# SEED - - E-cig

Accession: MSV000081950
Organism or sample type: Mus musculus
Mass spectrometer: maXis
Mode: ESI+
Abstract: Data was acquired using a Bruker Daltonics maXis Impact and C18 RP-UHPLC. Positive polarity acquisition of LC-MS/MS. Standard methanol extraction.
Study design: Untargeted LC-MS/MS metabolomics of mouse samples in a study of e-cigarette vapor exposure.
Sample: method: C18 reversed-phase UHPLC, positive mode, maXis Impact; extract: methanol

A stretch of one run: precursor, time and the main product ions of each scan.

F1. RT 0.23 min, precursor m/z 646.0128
[
206.893|44;
208.889|35;
216.922|79;
244.869|64;
256.820|28;
302.829|100;
304.825|87;
360.786|36;
362.784|34;
644.013|31
]

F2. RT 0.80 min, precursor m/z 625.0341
[
475.993|3;
477.990|4;
540.006|10;
558.017|4;
622.029|100;
623.031|18
]

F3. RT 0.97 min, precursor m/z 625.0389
[
393.970|2;
455.987|2;
475.994|2;
477.988|4;
540.005|11;
558.016|4;
622.029|100;
623.032|18
]

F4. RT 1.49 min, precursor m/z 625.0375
[
475.993|2;
477.988|4;
540.006|11;
558.016|4;
622.029|100;
623.032|19
]

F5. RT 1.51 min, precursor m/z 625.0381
[
393.971|2;
455.987|2;
475.992|3;
477.989|4;
540.006|11;
558.016|4;
622.029|100;
623.032|18
]

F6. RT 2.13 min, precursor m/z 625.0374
[
393.968|2;
413.977|2;
455.986|3;
475.993|3;
477.988|4;
540.005|12;
558.016|5;
622.029|100;
623.032|19
]

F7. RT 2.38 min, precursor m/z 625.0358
[
393.970|2;
475.993|2;
477.989|4;
540.006|11;
558.016|4;
622.029|100;
623.031|17
]

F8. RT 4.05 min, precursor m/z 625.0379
[
393.970|2;
455.988|2;
475.993|3;
477.989|4;
540.005|12;
558.017|4;
622.029|100;
623.032|18
]

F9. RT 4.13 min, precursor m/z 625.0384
[
393.970|2;
475.992|2;
477.988|4;
540.005|11;
558.017|4;
622.029|100;
623.032|17
]

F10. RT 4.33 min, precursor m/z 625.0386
[
393.970|2;
475.993|2;
477.988|4;
540.005|11;
558.016|4;
622.029|100;
623.032|18
]

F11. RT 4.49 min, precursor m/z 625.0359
[
475.993|2;
477.989|4;
540.005|11;
558.017|4;
622.029|100;
623.032|17
]

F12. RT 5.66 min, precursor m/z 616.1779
[
351.966|7;
413.976|6;
455.994|7;
475.989|6;
477.989|10;
540.006|25;
557.168|23;
558.026|9;
558.164|16;
616.177|100
]

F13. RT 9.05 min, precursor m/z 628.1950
[
223.062|47;
225.044|18;
281.050|18;
285.008|31;
299.060|30;
355.070|100;
356.070|39;
357.065|24;
359.030|17;
371.100|22
]

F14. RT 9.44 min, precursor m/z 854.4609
[
146.979|2;
184.074|4;
289.981|2;
303.986|6;
305.980|100;
306.979|18;
307.981|7;
549.486|4;
854.461|46
]

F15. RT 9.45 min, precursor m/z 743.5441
[
146.982|13;
184.072|100;
185.077|9;
478.326|12;
549.484|10;
571.471|10;
601.520|10;
695.470|10;
696.464|8;
732.545|15
]

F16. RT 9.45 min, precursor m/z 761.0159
[
184.073|100;
185.073|6;
476.311|56;
477.316|14;
478.331|28;
479.335|9;
494.220|7;
496.226|7;
549.493|8;
757.549|7
]

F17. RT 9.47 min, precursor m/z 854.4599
[
303.991|5;
305.979|100;
306.981|20;
307.982|7;
549.486|4;
854.462|43
]

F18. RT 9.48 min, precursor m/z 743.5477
[
146.980|16;
184.072|100;
185.074|9;
450.299|7;
549.484|7;
550.500|6;
571.469|18;
572.474|6;
695.461|16;
732.557|11
]

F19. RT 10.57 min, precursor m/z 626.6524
[
190.901|11;
478.998|5;
540.008|5;
541.005|16;
542.008|5;
559.019|4;
622.031|9;
623.032|100;
624.036|67;
625.033|10
]

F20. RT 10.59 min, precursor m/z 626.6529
[
190.904|7;
394.968|5;
477.986|5;
478.992|5;
541.008|13;
542.012|7;
559.022|5;
623.032|100;
624.033|82;
625.030|7
]
